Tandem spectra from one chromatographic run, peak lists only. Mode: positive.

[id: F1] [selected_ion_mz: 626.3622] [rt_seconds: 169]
No. | m/z | интенсивность (%)
1 | 136.0757 | 2
2 | 158.0956 | 2
3 | 175.1203 | 2
4 | 183.1164 | 2
5 | 247.1421 | 2
6 | 331.9527 | 2
7 | 339.1697 | 2
8 | 382.2062 | 2
9 | 393.9628 | 2
10 | 394.9753 | 3
11 | 414.9768 | 2
12 | 415.9768 | 2
13 | 416.9740 | 1
14 | 455.9886 | 2
15 | 456.9857 | 3
16 | 477.0034 | 2
17 | 477.9858 | 3
18 | 478.9911 | 4
19 | 479.9916 | 2
20 | 539.9753 | 2
21 | 540.0117 | 3
22 | 541.0109 | 17
23 | 542.0113 | 3
24 | 559.0162 | 3
25 | 560.0294 | 2
26 | 622.0396 | 4
27 | 623.0326 | 100
28 | 624.0331 | 28
29 | 626.3593 | 20
END

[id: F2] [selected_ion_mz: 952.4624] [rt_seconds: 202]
No. | m/z | интенсивность (%)
1 | 120.0794 | 6
2 | 254.1480 | 6
3 | 259.1083 | 6
4 | 276.1561 | 8
5 | 277.1223 | 13
6 | 390.2008 | 11
7 | 391.2048 | 5
8 | 405.2061 | 7
9 | 459.2217 | 15
10 | 477.2386 | 9
11 | 530.2598 | 7
12 | 563.2699 | 7
13 | 934.4532 | 5
14 | 952.4652 | 100
END

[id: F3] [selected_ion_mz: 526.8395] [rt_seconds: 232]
No. | m/z | интенсивность (%)
1 | 86.0948 | 3
2 | 120.0836 | 2
3 | 157.1366 | 1
4 | 171.1142 | 2
5 | 187.1432 | 1
6 | 206.0663 | 1
7 | 215.1387 | 2
8 | 230.0854 | 4
9 | 242.1501 | 1
10 | 248.0927 | 2
11 | 255.0661 | 41
12 | 256.0692 | 8
13 | 260.2083 | 1
14 | 266.1136 | 3
15 | 274.0391 | 100
16 | 274.2188 | 3
17 | 275.0403 | 6
18 | 277.0470 | 85
19 | 278.0507 | 3
20 | 283.0442 | 68
21 | 284.0515 | 6
22 | 292.0509 | 4
23 | 293.0122 | 9
24 | 294.0236 | 1
25 | 295.0594 | 3
26 | 311.0265 | 11
27 | 312.0282 | 4
28 | 313.0243 | 1
29 | 329.0337 | 21
30 | 330.0380 | 3
31 | 333.0231 | 1
32 | 401.0667 | 6
33 | 484.1456 | 1
34 | 486.2885 | 2
END

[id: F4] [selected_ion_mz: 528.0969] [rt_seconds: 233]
No. | m/z | интенсивность (%)
1 | 86.0958 | 4
2 | 230.0845 | 5
3 | 245.1853 | 2
4 | 248.0928 | 10
5 | 255.0631 | 13
6 | 266.1056 | 3
7 | 274.0396 | 28
8 | 275.1249 | 2
9 | 277.0468 | 100
10 | 278.0530 | 13
11 | 283.0452 | 15
12 | 293.0086 | 3
13 | 295.0557 | 5
14 | 311.0249 | 6
15 | 329.0332 | 8
16 | 343.1568 | 2
17 | 503.1658 | 3
END

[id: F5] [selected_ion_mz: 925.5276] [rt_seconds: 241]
No. | m/z | интенсивность (%)
1 | 129.1036 | 5
2 | 159.0935 | 4
3 | 186.1221 | 4
4 | 373.2062 | 5
5 | 450.2695 | 4
6 | 455.2987 | 6
7 | 482.7354 | 6
8 | 509.3097 | 5
9 | 510.2604 | 4
10 | 526.3366 | 5
11 | 542.3145 | 5
12 | 625.3487 | 4
13 | 626.3543 | 5
14 | 641.3868 | 5
15 | 667.3904 | 4
16 | 740.4161 | 4
17 | 755.4456 | 4
18 | 812.4578 | 5
19 | 823.4675 | 4
20 | 897.5242 | 8
21 | 898.5272 | 5
22 | 907.5127 | 6
23 | 908.5079 | 7
24 | 909.4960 | 9
25 | 922.0074 | 37
26 | 923.0283 | 11
27 | 925.5292 | 100
END

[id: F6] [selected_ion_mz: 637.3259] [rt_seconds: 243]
No. | m/z | интенсивность (%)
1 | 70.0659 | 4
2 | 120.0790 | 5
3 | 136.0753 | 14
4 | 233.1675 | 5
5 | 245.1273 | 4
6 | 325.1194 | 4
7 | 342.1467 | 9
8 | 343.1599 | 5
9 | 345.1461 | 100
10 | 346.1486 | 21
11 | 347.1554 | 4
12 | 359.1673 | 9
13 | 470.2298 | 9
14 | 506.3030 | 7
15 | 619.3992 | 5
16 | 622.0430 | 6
END

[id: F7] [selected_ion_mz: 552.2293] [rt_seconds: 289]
No. | m/z | интенсивность (%)
1 | 121.1016 | 4
2 | 147.1138 | 4
3 | 154.9279 | 7
4 | 161.1339 | 9
5 | 233.0841 | 6
6 | 319.1544 | 5
7 | 359.0786 | 5
8 | 383.0930 | 8
9 | 393.2089 | 7
10 | 395.2255 | 85
11 | 396.2318 | 23
12 | 413.2371 | 100
13 | 414.2401 | 18
14 | 415.2448 | 5
15 | 431.2469 | 35
16 | 432.2511 | 6
17 | 493.1919 | 73
18 | 494.1956 | 25
19 | 495.1983 | 8
20 | 511.2036 | 55
21 | 512.2065 | 13
22 | 513.2049 | 6
END

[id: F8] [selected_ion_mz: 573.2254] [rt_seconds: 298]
No. | m/z | интенсивность (%)
1 | 166.0863 | 40
2 | 283.0632 | 28
3 | 284.0666 | 4
4 | 448.0875 | 5
5 | 448.1411 | 100
6 | 449.1455 | 46
7 | 483.2580 | 5
END

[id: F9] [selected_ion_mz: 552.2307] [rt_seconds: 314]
No. | m/z | интенсивность (%)
1 | 107.0837 | 4
2 | 109.0997 | 4
3 | 119.0863 | 5
4 | 136.9211 | 3
5 | 147.1203 | 3
6 | 161.1313 | 4
7 | 215.1859 | 4
8 | 301.1454 | 2
9 | 357.2774 | 9
10 | 395.2262 | 71
11 | 396.2273 | 14
12 | 397.2350 | 4
13 | 397.2726 | 4
14 | 411.2236 | 3
15 | 413.2374 | 100
16 | 414.2406 | 24
17 | 415.2458 | 6
18 | 431.2466 | 31
19 | 432.2492 | 7
20 | 433.2502 | 3
21 | 449.2631 | 6
22 | 493.1938 | 75
23 | 494.1966 | 18
24 | 495.1936 | 2
25 | 496.1932 | 4
26 | 511.2026 | 94
27 | 512.2054 | 29
28 | 513.2036 | 7
29 | 515.1912 | 3
30 | 529.2148 | 75
31 | 530.2173 | 21
32 | 531.2201 | 4
33 | 547.2231 | 23
34 | 548.2281 | 6
35 | 549.1509 | 3
36 | 549.2212 | 4
END

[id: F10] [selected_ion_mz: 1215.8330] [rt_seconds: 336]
No. | m/z | интенсивность (%)
1 | 805.5295 | 3
2 | 806.5349 | 2
3 | 819.5148 | 1
4 | 821.5245 | 4
5 | 822.5264 | 2
6 | 823.5395 | 100
7 | 824.5437 | 53
8 | 825.5457 | 15
9 | 826.5480 | 3
10 | 827.5370 | 2
11 | 841.5466 | 1
12 | 1215.8262 | 1
END

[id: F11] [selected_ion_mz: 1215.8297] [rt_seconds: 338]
No. | m/z | интенсивность (%)
1 | 391.2821 | 2
2 | 413.2658 | 5
3 | 429.2352 | 2
4 | 435.2479 | 48
5 | 436.2505 | 10
6 | 437.2491 | 2
7 | 447.2421 | 1
8 | 465.2495 | 1
9 | 632.3514 | 2
10 | 632.8651 | 2
11 | 819.4106 | 3
12 | 819.5067 | 65
13 | 820.5137 | 100
14 | 820.8387 | 1
15 | 821.5172 | 93
16 | 822.5230 | 40
17 | 823.5144 | 22
18 | 824.5043 | 7
19 | 825.4380 | 2
20 | 825.5266 | 48
21 | 826.5272 | 18
22 | 827.5310 | 6
23 | 828.4863 | 2
24 | 837.5289 | 3
25 | 838.5208 | 4
26 | 839.5226 | 5
27 | 1211.7858 | 3
28 | 1212.7899 | 2
END

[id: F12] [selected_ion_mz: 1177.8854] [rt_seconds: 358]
No. | m/z | интенсивность (%)
1 | 339.2688 | 6
2 | 340.2723 | 1
3 | 357.2796 | 100
4 | 358.2829 | 26
5 | 359.2860 | 3
6 | 375.2898 | 18
7 | 376.2933 | 5
8 | 393.3004 | 2
9 | 767.5823 | 3
10 | 768.5854 | 1
11 | 785.5926 | 15
12 | 786.5959 | 8
13 | 787.6003 | 2
END

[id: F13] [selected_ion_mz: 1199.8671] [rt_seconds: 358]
No. | m/z | интенсивность (%)
1 | 357.2798 | 4
2 | 358.2829 | 1
3 | 415.2827 | 100
4 | 416.2859 | 27
5 | 417.2888 | 4
6 | 433.2931 | 13
7 | 434.2965 | 3
8 | 608.4201 | 3
9 | 608.9207 | 2
10 | 609.4234 | 1
11 | 807.5746 | 19
12 | 808.5776 | 10
13 | 809.5815 | 3
14 | 823.5409 | 1
END

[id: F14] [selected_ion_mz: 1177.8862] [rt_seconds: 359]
No. | m/z | интенсивность (%)
1 | 339.2692 | 6
2 | 340.2724 | 2
3 | 357.2796 | 100
4 | 358.2827 | 27
5 | 359.2857 | 4
6 | 375.2899 | 18
7 | 376.2935 | 5
8 | 393.3003 | 2
9 | 767.5819 | 3
10 | 768.5856 | 1
11 | 785.5925 | 14
12 | 786.5961 | 8
13 | 787.5999 | 2
END

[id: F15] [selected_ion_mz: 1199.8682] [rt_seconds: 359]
No. | m/z | интенсивность (%)
1 | 357.2798 | 3
2 | 358.2833 | 2
3 | 413.2666 | 11
4 | 414.2704 | 3
5 | 415.2827 | 100
6 | 416.2858 | 26
7 | 417.2885 | 4
8 | 433.2936 | 13
9 | 434.2967 | 3
10 | 608.4203 | 2
11 | 608.9215 | 2
12 | 807.5750 | 16
13 | 808.5776 | 9
14 | 809.5815 | 2
END

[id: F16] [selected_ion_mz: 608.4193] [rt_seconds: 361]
No. | m/z | интенсивность (%)
1 | 135.1171 | 6
2 | 193.1247 | 3
3 | 195.1361 | 3
4 | 207.1368 | 3
5 | 215.1791 | 4
6 | 221.1482 | 3
7 | 243.1755 | 3
8 | 247.1676 | 3
9 | 337.2548 | 6
10 | 339.2686 | 4
11 | 355.2628 | 12
12 | 356.2654 | 4
13 | 357.2791 | 100
14 | 358.2837 | 28
15 | 359.2852 | 4
16 | 373.2776 | 3
17 | 401.2541 | 7
18 | 401.7594 | 3
19 | 402.2581 | 9
20 | 403.2654 | 4
21 | 410.2559 | 23
22 | 410.7583 | 10
23 | 411.2708 | 4
24 | 411.7662 | 5
25 | 429.2305 | 46
26 | 430.2360 | 8
27 | 431.2451 | 17
28 | 432.2535 | 8
29 | 447.2413 | 58
30 | 448.2479 | 18
31 | 449.2560 | 27
32 | 450.2530 | 5
33 | 451.2289 | 3
34 | 465.2503 | 13
35 | 467.2687 | 6
36 | 468.2702 | 3
END

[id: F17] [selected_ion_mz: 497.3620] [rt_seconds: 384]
No. | m/z | интенсивность (%)
1 | 111.0804 | 7
2 | 119.0847 | 5
3 | 121.0990 | 9
4 | 125.0949 | 8
5 | 133.1010 | 5
6 | 135.1152 | 11
7 | 137.1320 | 7
8 | 147.1166 | 10
9 | 149.1306 | 8
10 | 161.1322 | 11
11 | 163.1120 | 5
12 | 173.1322 | 9
13 | 175.1520 | 9
14 | 177.1652 | 5
15 | 184.0732 | 10
16 | 187.1466 | 8
17 | 189.1647 | 9
18 | 201.1618 | 8
19 | 203.1820 | 11
20 | 205.1585 | 7
21 | 213.1641 | 7
22 | 219.1739 | 5
23 | 220.1782 | 4
24 | 231.1749 | 12
25 | 233.1912 | 4
26 | 246.1981 | 5
27 | 259.1985 | 4
28 | 263.2021 | 11
29 | 421.3480 | 14
30 | 427.3517 | 5
31 | 439.3560 | 15
32 | 440.3488 | 4
33 | 457.3693 | 7
34 | 458.3630 | 4
35 | 497.3612 | 100
END

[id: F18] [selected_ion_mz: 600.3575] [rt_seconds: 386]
No. | m/z | интенсивность (%)
1 | 148.1259 | 2
2 | 497.3629 | 3
3 | 559.3284 | 29
4 | 560.3276 | 5
5 | 561.3228 | 2
6 | 563.3259 | 2
7 | 577.3417 | 100
8 | 578.3434 | 38
9 | 579.3488 | 6
10 | 595.3535 | 31
11 | 596.3560 | 15
12 | 597.3625 | 2
END

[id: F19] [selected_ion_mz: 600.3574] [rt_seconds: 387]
No. | m/z | интенсивность (%)
1 | 313.1683 | 6
2 | 498.3746 | 7
3 | 559.3310 | 26
4 | 560.3322 | 11
5 | 577.3414 | 100
6 | 578.3418 | 42
7 | 595.3521 | 30
8 | 596.3533 | 15
END

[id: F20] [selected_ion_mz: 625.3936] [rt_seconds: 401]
No. | m/z | интенсивность (%)
1 | 290.9307 | 1
2 | 331.9532 | 2
3 | 333.9492 | 1
4 | 351.9582 | 1
5 | 373.9639 | 1
6 | 393.9724 | 3
7 | 413.9746 | 3
8 | 415.9742 | 2
9 | 455.9882 | 3
10 | 475.9897 | 3
11 | 477.9883 | 4
12 | 540.0077 | 14
13 | 541.0068 | 2
14 | 558.0176 | 4
15 | 559.0223 | 1
16 | 622.0286 | 100
17 | 623.0333 | 26
18 | 625.3968 | 7
END

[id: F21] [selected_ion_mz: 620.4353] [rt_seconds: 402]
No. | m/z | интенсивность (%)
1 | 125.9912 | 3
2 | 168.0009 | 3
3 | 191.9619 | 2
4 | 248.9786 | 3
5 | 289.9460 | 5
6 | 290.9276 | 3
7 | 291.9404 | 3
8 | 292.9203 | 4
9 | 309.9516 | 3
10 | 311.9453 | 3
11 | 329.9574 | 3
12 | 331.9543 | 13
13 | 333.9478 | 4
14 | 351.9601 | 8
15 | 352.9522 | 4
16 | 353.9566 | 4
17 | 371.9646 | 2
18 | 391.9781 | 2
19 | 393.9696 | 20
20 | 395.9624 | 4
21 | 411.9791 | 4
22 | 413.9794 | 11
23 | 415.9726 | 15
24 | 433.9842 | 2
25 | 455.9852 | 15
26 | 457.9885 | 7
27 | 475.9938 | 20
28 | 476.9997 | 3
29 | 477.9902 | 42
30 | 478.9880 | 5
31 | 496.0008 | 2
32 | 540.0057 | 100
33 | 541.0124 | 7
34 | 558.0164 | 25
35 | 559.0162 | 3
36 | 602.0214 | 2
END

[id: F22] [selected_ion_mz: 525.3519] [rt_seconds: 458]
No. | m/z | интенсивность (%)
1 | 525.3495 | 100
2 | 525.8514 | 47
END

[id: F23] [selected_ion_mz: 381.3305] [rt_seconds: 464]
No. | m/z | интенсивность (%)
1 | 111.0379 | 12
2 | 127.0320 | 6
3 | 129.0486 | 38
4 | 130.0488 | 6
5 | 145.0425 | 24
6 | 363.3166 | 20
7 | 364.3199 | 9
8 | 367.2994 | 5
9 | 381.3324 | 100
END

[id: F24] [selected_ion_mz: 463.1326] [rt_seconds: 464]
No. | m/z | интенсивность (%)
1 | 73.0471 | 7
2 | 92.0605 | 5
3 | 149.0442 | 10
4 | 167.0589 | 9
5 | 207.0313 | 37
6 | 208.0341 | 8
7 | 223.0646 | 67
8 | 224.0679 | 12
9 | 225.0434 | 93
10 | 226.0434 | 15
11 | 227.0397 | 20
12 | 265.0271 | 7
13 | 266.9979 | 9
14 | 281.0524 | 53
15 | 282.0509 | 13
16 | 283.0370 | 14
17 | 284.0311 | 6
18 | 285.0082 | 7
19 | 286.0149 | 4
20 | 297.0794 | 7
21 | 299.0617 | 100
22 | 300.0649 | 22
23 | 301.0611 | 13
24 | 302.0605 | 4
25 | 336.2537 | 5
26 | 355.0679 | 10
27 | 359.0283 | 5
END

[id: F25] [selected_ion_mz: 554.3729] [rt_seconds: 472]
No. | m/z | интенсивность (%)
1 | 510.2824 | 10
2 | 551.6337 | 18
3 | 554.3708 | 100
END

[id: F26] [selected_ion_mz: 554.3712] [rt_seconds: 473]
No. | m/z | интенсивность (%)
1 | 311.2960 | 13
2 | 447.2899 | 6
3 | 509.2799 | 4
4 | 551.6331 | 17
5 | 554.3740 | 100
END

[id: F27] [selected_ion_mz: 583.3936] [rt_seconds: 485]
No. | m/z | интенсивность (%)
1 | 583.3936 | 100
END

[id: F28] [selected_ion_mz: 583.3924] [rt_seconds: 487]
No. | m/z | интенсивность (%)
1 | 583.3913 | 100
END

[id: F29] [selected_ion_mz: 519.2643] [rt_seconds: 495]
No. | m/z | интенсивность (%)
1 | 184.8933 | 4
2 | 251.0451 | 8
3 | 307.1110 | 17
4 | 363.1747 | 12
5 | 364.1740 | 10
6 | 519.2625 | 100
END

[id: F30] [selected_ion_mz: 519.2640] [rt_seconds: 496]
No. | m/z | интенсивность (%)
1 | 251.0480 | 10
2 | 307.1122 | 9
3 | 363.1741 | 12
4 | 419.2299 | 4
5 | 519.2646 | 100
END

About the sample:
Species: Acinonyx jubatus
Mass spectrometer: maXis
Study: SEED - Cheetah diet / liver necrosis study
